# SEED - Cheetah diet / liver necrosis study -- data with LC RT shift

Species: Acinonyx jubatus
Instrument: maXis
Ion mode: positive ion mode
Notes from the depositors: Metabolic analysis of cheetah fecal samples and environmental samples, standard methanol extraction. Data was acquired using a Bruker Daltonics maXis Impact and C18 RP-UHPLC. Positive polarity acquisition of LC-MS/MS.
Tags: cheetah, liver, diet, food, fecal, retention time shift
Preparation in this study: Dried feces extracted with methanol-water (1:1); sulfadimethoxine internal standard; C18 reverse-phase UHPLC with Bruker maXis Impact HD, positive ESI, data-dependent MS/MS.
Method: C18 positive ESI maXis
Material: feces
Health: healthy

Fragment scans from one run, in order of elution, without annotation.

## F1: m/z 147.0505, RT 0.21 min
                m/z  relative abundance
             68.982                 218
             84.081                 940
             84.960                1000
             85.084                 116
             86.993                 123
             88.952                 105
            102.971                  95
            105.004                  83
            117.039                  49
            130.086                  38

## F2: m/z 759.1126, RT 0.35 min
                m/z  relative abundance
            121.065                 333
            122.067                  34
            138.091                 158
            540.009                  24
            622.028                1000
            623.032                 138
            624.036                  28

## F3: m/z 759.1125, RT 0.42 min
                m/z  relative abundance
            121.065                 400
            122.068                  38
            138.091                 166
            540.007                  35
            622.029                1000
            623.033                 141
            624.037                  26

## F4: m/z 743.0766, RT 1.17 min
                m/z  relative abundance
            122.058                 133
            210.051                 269
            416.084                  42
            578.153                 179
            622.034                  62
            644.009                1000
            645.007                  96

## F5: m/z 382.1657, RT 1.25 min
                m/z  relative abundance
             84.959                  49
            138.024                  41
            156.032                 104
            184.029                 979
            185.032                  43
            202.039                1000
            203.042                  78
            220.049                 348
            283.097                 159
            301.108                  51

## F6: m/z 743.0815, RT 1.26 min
                m/z  relative abundance
            122.056                  61
            210.051                 108
            211.050                  39
            578.154                 102
            643.927                  42
            644.010                1000
            645.017                 168
            646.014                  44

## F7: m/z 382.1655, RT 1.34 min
                m/z  relative abundance
             84.960                  93
            138.023                  60
            156.034                  94
            174.044                  73
            184.028                 939
            185.033                  62
            202.039                1000
            203.042                  81
            220.049                 292
            283.097                 214

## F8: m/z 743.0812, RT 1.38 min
                m/z  relative abundance
            122.057                 161
            642.969                  42
            644.010                1000
            645.016                 128

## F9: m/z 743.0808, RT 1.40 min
                m/z  relative abundance
            122.060                 220
            362.880                  38
            622.028                 230
            623.015                  35
            644.008                1000
            645.007                 121

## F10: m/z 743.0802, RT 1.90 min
                m/z  relative abundance
            122.058                  68
            122.099                  67
            123.061                  54
            602.032                  49
            622.029                 474
            623.032                  58
            644.013                1000
            645.016                 142

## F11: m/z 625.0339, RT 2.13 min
                m/z  relative abundance
            393.972                  21
            455.987                  21
            475.996                  23
            477.990                  38
            540.006                 103
            558.015                  34
            622.029                1000
            623.032                 178

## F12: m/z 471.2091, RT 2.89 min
                m/z  relative abundance
            132.065                 134
            161.071                  57
            173.095                  65
            195.076                 572
            213.090                  68
            223.072                1000
            224.072                  92
            232.143                  58
            294.146                 139
            322.141                 123

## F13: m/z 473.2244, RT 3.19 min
                m/z  relative abundance
            116.070                 121
            129.101                  60
            184.062                  50
            195.076                 583
            196.080                  95
            223.071                1000
            224.073                 106
            232.144                  49
            294.145                 107
            322.140                  62

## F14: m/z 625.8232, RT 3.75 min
                m/z  relative abundance
             86.096                  55
            173.129                 354
            201.124                 131
            429.211                  61
            446.236                 149
            540.007                  93
            541.009                  78
            622.027                 432
            623.030                1000
            624.034                 149

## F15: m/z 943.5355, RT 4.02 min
                m/z  relative abundance
            204.135                  38
            285.156                  32
            390.213                 186
            503.297                  37
            526.341                  32
            537.301                  33
            560.321                  41
            674.364                  31
            740.407                  36
            943.535                1000

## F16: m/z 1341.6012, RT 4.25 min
                m/z  relative abundance
            345.151                  85
            518.188                 234
            631.272                 178
            718.304                 149
           1062.441                 119
           1079.473                  87
           1192.544                 152
           1193.552                 104
           1323.592                  85
           1341.600                1000

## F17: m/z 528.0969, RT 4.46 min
                m/z  relative abundance
            159.091                  34
            255.065                 207
            256.070                  30
            274.039                 330
            277.048                1000
            278.051                 118
            283.043                 209
            293.012                  45
            311.023                  62
            329.034                  60

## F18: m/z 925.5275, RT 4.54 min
                m/z  relative abundance
             86.096                  66
            129.101                  56
            173.093                  65
            189.086                  60
            307.059                 210
            712.401                  61
            908.495                  84
            922.009                 833
            923.016                 316
            925.529                1000

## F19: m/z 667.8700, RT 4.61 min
                m/z  relative abundance
             70.065                  95
            169.133                 100
            211.143                  82
            214.119                  54
            229.155                1000
            230.158                 169
            370.135                  55
            388.146                  49
            407.263                  42
            425.281                  63

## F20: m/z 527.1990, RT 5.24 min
                m/z  relative abundance
            393.213                 412
            411.222                 674
            412.221                 229
            429.234                 308
            447.242                 410
            455.298                 606
            473.308                1000
            490.334                 260
            509.186                 218
            527.201                 558

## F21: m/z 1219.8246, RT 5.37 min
                m/z  relative abundance
            335.238                 149
            353.248                 816
            354.252                 216
            371.259                 447
            372.262                 147
            389.269                1000
            390.273                 256
            407.280                 650
            408.282                 168
            813.551                 219

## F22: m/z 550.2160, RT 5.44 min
                m/z  relative abundance
            411.222                 361
            429.234                 405
            430.235                 149
            447.243                 930
            448.241                 156
            509.185                 404
            510.189                 158
            527.200                1000
            528.200                 346
            529.205                 172

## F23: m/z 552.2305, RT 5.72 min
                m/z  relative abundance
            335.238                 417
            395.228                 829
            413.237                1000
            414.243                 259
            431.248                 407
            493.194                 800
            494.194                 264
            511.205                 962
            512.206                 260
            529.214                 702

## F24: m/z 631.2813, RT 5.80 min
                m/z  relative abundance
            180.102                 156
            329.119                 689
            330.122                 152
            347.129                 837
            348.129                 228
            365.139                 746
            377.139                 173
            506.196                 227
            508.215                 459
            631.279                1000

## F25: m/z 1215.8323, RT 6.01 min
                m/z  relative abundance
            431.250                  51
            805.530                  80
            806.534                  47
            823.540                1000
            824.544                 507
            825.544                 139
            841.552                 232
            842.554                 112
            843.557                  41
           1215.833                 105

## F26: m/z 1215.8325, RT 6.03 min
                m/z  relative abundance
            805.529                  40
            821.520                  22
            823.540                1000
            824.543                 505
            825.544                 139
            826.545                  26
            841.550                  24
           1215.831                  24

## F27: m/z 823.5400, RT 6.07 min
                m/z  relative abundance
            429.242                 276
            430.253                 138
            435.248                 437
            465.254                 255
            624.375                 165
            624.872                 166
            625.372                 147
            820.512                 149
            821.524                1000
            823.536                 572

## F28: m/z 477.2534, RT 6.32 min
                m/z  relative abundance
            395.225                 177
            413.237                 247
            414.235                  65
            431.250                 806
            432.248                 217
            433.250                  90
            449.256                1000
            450.258                 203
            467.272                 195
            468.271                  55

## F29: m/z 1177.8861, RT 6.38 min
                m/z  relative abundance
            339.269                 115
            357.280                1000
            358.283                 490
            359.286                  62
            375.290                 330
            376.293                  88
            393.300                  40
            767.582                  53
            785.593                 261
            786.596                 148

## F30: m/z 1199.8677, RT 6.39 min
                m/z  relative abundance
            415.283                1000
            416.286                 264
            417.289                  43
            433.293                 126
            434.297                  33
            807.574                 190
            808.578                 101
            809.581                  28

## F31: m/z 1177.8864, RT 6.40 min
                m/z  relative abundance
            339.269                 121
            357.280                1000
            358.283                 493
            359.286                  64
            375.290                 310
            376.293                  83
            393.300                  35
            767.582                  49
            785.592                 232
            786.596                 127

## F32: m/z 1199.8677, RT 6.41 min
                m/z  relative abundance
            413.266                  52
            415.283                1000
            416.286                 264
            417.289                  42
            433.293                 126
            434.297                  33
            807.574                 184
            808.577                 100
            809.581                  26

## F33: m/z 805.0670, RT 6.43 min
                m/z  relative abundance
            357.279                 222
            358.283                  59
            413.267                 363
            414.270                 103
            415.282                1000
            416.285                 206
            433.294                 131
            434.296                  24
            608.419                  34
            608.921                  27

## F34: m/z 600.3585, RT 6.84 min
                m/z  relative abundance
            498.374                  30
            559.331                 335
            560.334                 125
            561.343                  38
            577.341                1000
            578.343                 451
            579.348                  70
            595.353                 391
            596.351                 159
            597.357                  43

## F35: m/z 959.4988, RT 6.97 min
                m/z  relative abundance
            169.050                  33
            959.498                1000

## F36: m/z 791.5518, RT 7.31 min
                m/z  relative abundance
            397.243                 137
            415.254                 646
            416.252                  97
            433.261                 682
            434.268                 200
            451.272                1000
            452.274                 253
            453.283                  54
            455.273                  52
            791.545                 529

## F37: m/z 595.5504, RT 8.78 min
                m/z  relative abundance
            113.076                 103
            117.073                  62
            247.246                  51
            310.308                  78
            325.263                  51
            331.296                  51
            577.535                 219
            578.535                 169
            595.553                1000

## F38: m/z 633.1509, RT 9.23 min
                m/z  relative abundance
            223.062                  45
            224.063                  40
            285.011                  29
            299.061                  46
            300.067                  25
            301.060                  24
            355.070                  76
            356.070                  50
            357.068                 136
            633.151                1000

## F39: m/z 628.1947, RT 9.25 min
                m/z  relative abundance
            223.064                 700
            225.046                 141
            267.000                 249
            281.053                 245
            285.010                 326
            299.062                 460
            355.071                1000
            356.071                 286
            357.070                 212
            359.032                 191

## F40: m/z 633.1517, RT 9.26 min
                m/z  relative abundance
            223.065                  82
            267.001                  44
            285.010                  45
            287.014                  84
            299.061                  38
            300.062                  66
            301.060                  65
            355.070                  68
            357.070                 145
            633.149                1000

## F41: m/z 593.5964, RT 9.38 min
                m/z  relative abundance
            184.887                  55
            309.330                 170
            310.312                1000
            311.314                 166
            327.336                 209
            328.335                  75
            433.300                  45

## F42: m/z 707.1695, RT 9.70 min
                m/z  relative abundance
            223.063                  54
            299.065                  29
            355.065                  33
            356.074                  35
            357.069                  82
            359.032                  23
            361.033                  37
            373.104                  31
            431.083                  34
            707.168                1000

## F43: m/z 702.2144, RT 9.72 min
                m/z  relative abundance
            223.064                 460
            281.051                 221
            285.012                 239
            299.062                 366
            341.018                 207
            355.071                1000
            356.071                 294
            359.030                 383
            371.103                 244
            429.091                 175

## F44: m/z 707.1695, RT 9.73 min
                m/z  relative abundance
            285.012                  29
            287.013                  29
            299.068                  43
            300.063                  37
            355.071                  65
            356.069                  41
            357.068                  54
            359.024                  30
            361.028                  26
            707.169                1000

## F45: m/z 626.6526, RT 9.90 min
                m/z  relative abundance
            190.904                  84
            415.976                  40
            456.992                  47
            540.008                  65
            541.007                 158
            542.011                 111
            559.029                  46
            623.032                1000
            624.034                 714
            625.035                 134

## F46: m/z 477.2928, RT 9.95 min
                m/z  relative abundance
            147.116                 129
            184.887                  61
            251.047                  87
            253.043                1000
            254.045                  79
            271.057                  60
            307.108                  72
            309.104                 544
            327.119                  73
            365.165                 338

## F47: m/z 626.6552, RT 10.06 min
                m/z  relative abundance
            190.901                  93
            477.990                  73
            479.998                  64
            540.007                  65
            541.010                 193
            542.010                  64
            559.018                  75
            623.033                1000
            624.036                 905
            625.035                  81

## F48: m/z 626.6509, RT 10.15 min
                m/z  relative abundance
            287.944                  39
            394.978                  41
            477.001                  60
            479.000                  45
            540.009                  53
            541.009                 110
            542.012                  58
            623.032                1000
            624.031                 618
            625.026                  58

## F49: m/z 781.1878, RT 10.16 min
                m/z  relative abundance
            223.062                  81
            299.062                 138
            301.060                  72
            355.069                 203
            356.072                 155
            357.070                 174
            359.030                  74
            361.024                  68
            431.085                  68
            781.186                1000

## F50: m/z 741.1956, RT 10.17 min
                m/z  relative abundance
            149.045                 279
            167.056                 287
            221.085                 229
            239.095                 289
            281.051                 577
            299.062                1000
            300.062                 344
            341.018                 290
            359.029                 784
            415.037                 280

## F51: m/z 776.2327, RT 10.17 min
                m/z  relative abundance
            223.065                 340
            281.053                 196
            285.010                 198
            299.062                 460
            355.070                1000
            356.072                 456
            357.066                 262
            359.030                 391
            371.102                 211
            429.090                 298

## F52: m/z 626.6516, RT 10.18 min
                m/z  relative abundance
            190.903                 118
            456.994                  57
            477.987                  60
            478.990                  73
            541.016                 128
            542.020                  79
            559.010                  72
            623.032                1000
            624.035                 640
            625.034                  82

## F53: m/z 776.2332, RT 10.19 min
                m/z  relative abundance
            223.065                 404
            285.010                 225
            299.062                 321
            341.016                 170
            355.071                1000
            356.071                 306
            357.067                 199
            359.029                 352
            371.103                 309
            429.089                 224

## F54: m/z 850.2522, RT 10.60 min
                m/z  relative abundance
            223.065                 246
            285.012                 154
            299.063                 298
            341.018                 161
            355.070                1000
            356.071                 416
            357.066                 163
            359.028                 298
            371.101                 401
            429.088                 197

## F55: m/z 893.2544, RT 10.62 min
                m/z  relative abundance
            223.063                 153
            281.050                 110
            299.063                 339
            355.071                1000
            356.068                 318
            357.068                 257
            359.029                 248
            371.103                 259
            429.085                 191
            430.089                 139

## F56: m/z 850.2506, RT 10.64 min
                m/z  relative abundance
            223.063                 288
            285.012                 239
            299.064                 299
            341.018                 260
            355.071                1000
            356.071                 341
            357.068                 215
            359.027                 334
            371.099                 393
            429.089                 235

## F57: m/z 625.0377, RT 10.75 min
                m/z  relative abundance
            393.971                  25
            455.988                  21
            475.994                  27
            477.989                  42
            540.006                 122
            558.017                  44
            622.029                1000
            623.032                 175

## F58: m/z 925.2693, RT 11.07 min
                m/z  relative abundance
            299.065                 211
            355.070                1000
            356.072                 452
            357.068                 193
            359.029                 274
            371.101                 501
            372.101                 194
            429.089                 319
            445.119                 209
            922.010                 511

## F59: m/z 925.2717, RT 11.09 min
                m/z  relative abundance
            281.051                 151
            285.010                 165
            299.062                 247
            355.071                1000
            356.071                 345
            357.068                 235
            359.030                 331
            371.102                 377
            429.089                 335
            922.010                 363

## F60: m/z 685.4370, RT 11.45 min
                m/z  relative abundance
            190.904                  20
            685.437                1000

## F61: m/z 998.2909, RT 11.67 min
                m/z  relative abundance
            281.051                 185
            299.063                 317
            341.020                 154
            355.071                1000
            356.073                 304
            357.067                 258
            359.029                 302
            371.102                 436
            372.103                 154
            429.087                 190

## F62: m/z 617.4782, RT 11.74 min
                m/z  relative abundance
            393.968                 113
            415.975                  95
            455.996                  99
            475.994                  99
            477.994                 204
            540.006                 564
            558.015                 224
            559.517                1000
            560.522                 351
            615.577                 136

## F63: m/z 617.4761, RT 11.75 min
                m/z  relative abundance
            393.973                 111
            413.976                  81
            455.988                  97
            475.994                  94
            477.991                 229
            540.008                 530
            558.016                 153
            559.517                1000
            560.523                 334
            615.582                 117
